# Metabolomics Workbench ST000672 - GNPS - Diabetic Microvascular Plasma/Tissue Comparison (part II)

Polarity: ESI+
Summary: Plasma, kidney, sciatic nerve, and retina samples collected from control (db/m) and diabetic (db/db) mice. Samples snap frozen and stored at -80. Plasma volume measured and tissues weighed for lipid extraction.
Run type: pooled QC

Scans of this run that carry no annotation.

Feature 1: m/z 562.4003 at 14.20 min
88.1136 18
102.1277 3
413.2695 3
458.1985 2
475.2845 5
482.4062 4
502.1147 5
502.1719 2
504.1905 5
527.3109 3
544.3531 3
545.1536 3
545.3651 2
562.3975 100

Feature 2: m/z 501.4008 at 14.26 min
59.0620 1
88.1142 18
102.1282 15
103.1318 1
111.0927 3
375.9720 1
413.2624 11
414.3066 2
418.2215 1
441.2475 1
484.3114 1
501.4077 100

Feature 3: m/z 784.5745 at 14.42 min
184.0727 10
185.0786 1
579.5242 1
579.5408 1
599.4985 3
601.5119 1
627.5282 2
725.5038 2
782.0820 1
784.5823 100

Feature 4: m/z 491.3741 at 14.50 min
55.0566 3
59.0615 3
83.0889 10
84.0869 5
88.1143 7
100.1130 100
101.1121 69
387.0790 14
392.2907 14
431.2421 5

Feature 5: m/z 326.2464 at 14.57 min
59.0517 3
88.1134 100
89.1168 7
102.1327 3
107.9664 8
181.0160 4
183.1053 4
239.1567 4
265.9560 13
265.9877 12
284.1596 6
309.2261 17

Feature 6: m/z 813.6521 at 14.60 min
184.0732 100
197.0812 5
628.5338 38
795.6667 3

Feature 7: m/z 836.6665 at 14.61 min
184.0711 29
185.0811 4
651.5356 100
652.5886 4
653.6068 37
735.5805 11
749.4833 4
776.6065 5
777.5461 5
777.5851 38
777.6201 11
819.5670 4
819.8253 11
833.9091 6

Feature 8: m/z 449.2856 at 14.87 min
59.0632 100
102.1282 4
449.2864 92

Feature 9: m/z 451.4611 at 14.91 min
59.0637 96
60.0636 21
60.0836 16
88.1140 32
102.1290 100
266.1502 14
308.1649 21
352.3566 21
368.1881 20
391.0869 17
391.2156 15
391.2303 24
392.2833 23
451.4656 74

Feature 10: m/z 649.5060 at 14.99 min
88.1124 15
562.4008 100

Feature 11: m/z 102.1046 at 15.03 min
57.0734 3
58.0683 29
60.0477 87
60.0842 100
72.0833 5
74.0986 18

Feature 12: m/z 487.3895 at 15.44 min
59.0654 4
88.1137 100
89.1196 10
97.0771 16
102.1275 29
323.0229 3
339.0354 3
427.3281 23

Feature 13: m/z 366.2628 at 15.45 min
88.1132 45
201.0466 11
279.0929 100
366.2607 9

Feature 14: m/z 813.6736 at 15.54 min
184.0731 19
627.5383 1
628.5368 7
795.6772 1
813.6791 100

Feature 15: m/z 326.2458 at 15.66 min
88.1136 79
89.1166 4
102.1288 4
107.9683 6
225.1206 4
239.1412 4
241.1864 5
243.1698 3
265.9543 7
265.9831 8
308.2126 4
309.1661 5
309.2268 16
326.2453 100

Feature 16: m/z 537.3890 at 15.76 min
146.1545 1
147.0658 1
281.0508 2
282.0512 3
342.0215 1
416.0327 1
459.1815 1
504.1071 2
520.1476 1
537.3932 100

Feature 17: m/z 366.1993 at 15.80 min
88.1135 45
201.0457 12
279.0938 100
349.1985 3
366.1974 32

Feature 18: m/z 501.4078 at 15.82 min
88.1143 18
102.1293 13
111.0904 5
323.2219 5
336.9465 4
375.9729 3
413.2647 15
414.3051 3
440.9346 4
441.0823 4
441.0988 4
441.1925 3
441.2066 4
501.4062 100

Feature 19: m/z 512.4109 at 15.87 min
88.1142 3
89.0609 2
102.1305 2
133.0863 6
177.1110 4
327.2005 29
351.1332 2
430.2430 2
495.3788 3
495.3980 2
512.4138 100

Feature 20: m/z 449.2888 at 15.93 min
59.0631 100
102.1278 4
449.2880 82

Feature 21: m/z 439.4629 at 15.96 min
88.1133 100
102.1296 19
239.1339 6
269.1679 6
296.2192 7
338.1678 8
338.2083 10
352.2011 18
352.2266 9
352.2545 8
352.3570 19
356.2424 14
379.1725 7
439.4608 92

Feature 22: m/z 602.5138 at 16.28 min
88.1136 46
212.1180 12
384.3141 2
417.2633 2
525.2045 2
525.2197 2
537.2460 5
542.1942 3
602.5137 100

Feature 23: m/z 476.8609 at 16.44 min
59.0626 66
86.0963 68
88.1134 34
269.0361 100
416.9683 25
417.0476 50

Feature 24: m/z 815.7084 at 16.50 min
184.0729 100
632.5049 3
756.4966 18
797.6799 4

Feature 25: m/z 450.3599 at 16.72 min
59.0634 100
60.0663 9
60.0830 10
88.1136 24
102.1296 5
149.0196 5
365.1061 43
367.2009 6
391.2826 11
433.2037 6
433.2395 3

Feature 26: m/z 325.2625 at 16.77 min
88.1129 100
181.0585 4
196.1488 5
208.1668 6
222.9724 4
223.1065 11
224.1082 4
238.1539 19
242.1871 15
264.9540 4
264.9949 22
308.1639 7
308.2571 5
325.2598 68

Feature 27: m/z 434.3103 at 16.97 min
88.1129 57
102.1288 10
254.9054 4
296.9183 13
320.9000 7
351.2027 14
356.9392 47
373.9171 4
373.9565 11
373.9840 8
374.0045 7
399.3256 15
417.3292 4
434.3114 100

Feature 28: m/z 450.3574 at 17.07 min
59.0634 100
60.0650 12
60.0832 11
88.1132 26
102.1289 7
149.0221 4
365.1028 43
391.2871 10
415.2299 7
433.2100 5

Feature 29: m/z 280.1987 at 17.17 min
88.1135 17
98.9761 100
99.9794 25
149.0235 40
150.0258 41
158.9967 29
159.0327 44
159.9996 26
160.0363 40
202.0491 23
220.0558 19
220.0957 17
238.1533 19
280.2008 75

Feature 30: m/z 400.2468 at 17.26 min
88.1133 100
271.1530 18
338.9642 3
339.9403 4
339.9738 11
383.2770 19
400.2510 65

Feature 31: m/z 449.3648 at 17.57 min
59.0632 100
102.1283 3

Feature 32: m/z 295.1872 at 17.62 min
85.0336 18
88.1144 25
175.1102 19
193.1225 26
201.0449 21
204.1088 18
212.1389 30
221.1162 100
222.1186 29
234.9024 36
234.9459 19
239.1280 32
253.1611 46
278.1805 30

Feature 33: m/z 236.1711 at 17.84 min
98.9797 8
113.0622 14
124.0877 11
152.0840 10
159.0648 53
166.0836 7
177.0641 7
180.1135 10
194.0914 19
194.1288 11
219.0848 7
219.1053 9
219.1291 17
236.1720 100

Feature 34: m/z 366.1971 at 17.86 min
88.1136 29
201.0464 13
223.1063 3
279.0929 100
286.8994 3
296.9191 6
314.9257 5
331.9516 5
366.1998 38

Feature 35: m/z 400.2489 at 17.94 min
74.0996 3
88.1133 100
121.0663 4
165.0913 6
209.1216 3
271.1553 33
277.9547 3
299.1588 3
338.9734 5
339.9349 5
339.9720 7
383.2791 29
400.2455 76

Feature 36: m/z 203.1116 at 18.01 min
83.0000 79
101.0096 71
101.9530 7
101.9715 5
111.0011 3
143.0200 16
143.0556 100
161.0600 8
161.0949 6
161.9686 6
173.1008 3
186.1165 3
203.1112 31

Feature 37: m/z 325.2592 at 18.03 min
88.1142 100
177.0058 22
204.9682 17
208.1788 23
220.9688 26
223.1014 35
224.1116 52
224.1390 24
224.1760 20
238.1575 27
265.1678 19
266.1814 32
283.1771 38
325.2628 86

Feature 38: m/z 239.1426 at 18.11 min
59.0525 6
84.0839 9
105.0322 11
110.0264 5
127.0503 10
154.0902 6
155.0429 8
163.0755 26
169.0962 6
170.0824 11
180.9797 7
197.0935 23
197.1418 6
239.1390 100

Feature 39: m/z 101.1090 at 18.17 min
55.0587 4
56.0621 13
59.0634 40
60.0473 3
83.0020 2
84.0902 13
101.1089 100

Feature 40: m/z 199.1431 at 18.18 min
56.9673 16
57.9360 26
74.0975 18
98.9642 17
98.9777 54
99.0131 17
99.9760 17
116.9471 30
140.0009 15
157.0930 51
157.9727 76
158.0130 61
180.9794 46
199.1434 100

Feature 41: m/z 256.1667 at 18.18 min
88.1076 9
98.9731 9
105.0335 67
127.0891 34
133.0847 16
154.1393 26
154.9781 8
163.0768 100
170.0852 16
197.1118 21
214.1564 27
239.1287 69
239.1447 66
256.1695 97

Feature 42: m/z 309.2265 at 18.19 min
84.0816 21
84.0892 9
180.0842 7
196.1499 7
267.1523 100

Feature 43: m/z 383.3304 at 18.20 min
88.1161 3
112.9213 4
130.9333 10
172.9788 9
174.9252 4
174.9701 3
198.9828 3
218.9144 3
218.9461 7
256.9684 9
262.9567 5
296.2014 3
322.9885 29
383.3293 100

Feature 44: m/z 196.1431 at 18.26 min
69.9614 11
73.0311 7
89.0613 8
112.0528 25
113.9523 100
113.9922 5
131.9617 4
141.9584 3
151.0955 4
154.0562 4
154.0958 35
154.9781 92
179.0923 24
196.1449 77

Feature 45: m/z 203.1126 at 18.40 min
82.9990 100
84.0023 4
101.0092 87
102.0926 3
111.0058 6
119.0149 5
143.0172 24
143.0349 6
143.0554 82
161.0675 3
161.0932 9
161.9988 3
162.0373 3
203.1119 43

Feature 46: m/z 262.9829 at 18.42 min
82.9997 37
98.9773 4
101.0088 54
101.9544 5
104.9946 19
143.0183 54
143.0546 100
162.0067 4
162.0310 12
180.9810 5
203.0304 16
203.0741 53
203.1116 73
262.9810 37

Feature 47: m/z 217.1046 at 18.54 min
54.9866 9
98.9761 100
157.0166 55
158.0121 14
158.0805 4
159.0003 4
173.0816 6
200.1383 7
217.1041 91

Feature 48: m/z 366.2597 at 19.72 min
88.1129 35
201.0476 11
223.1101 7
279.0935 100
349.2952 5
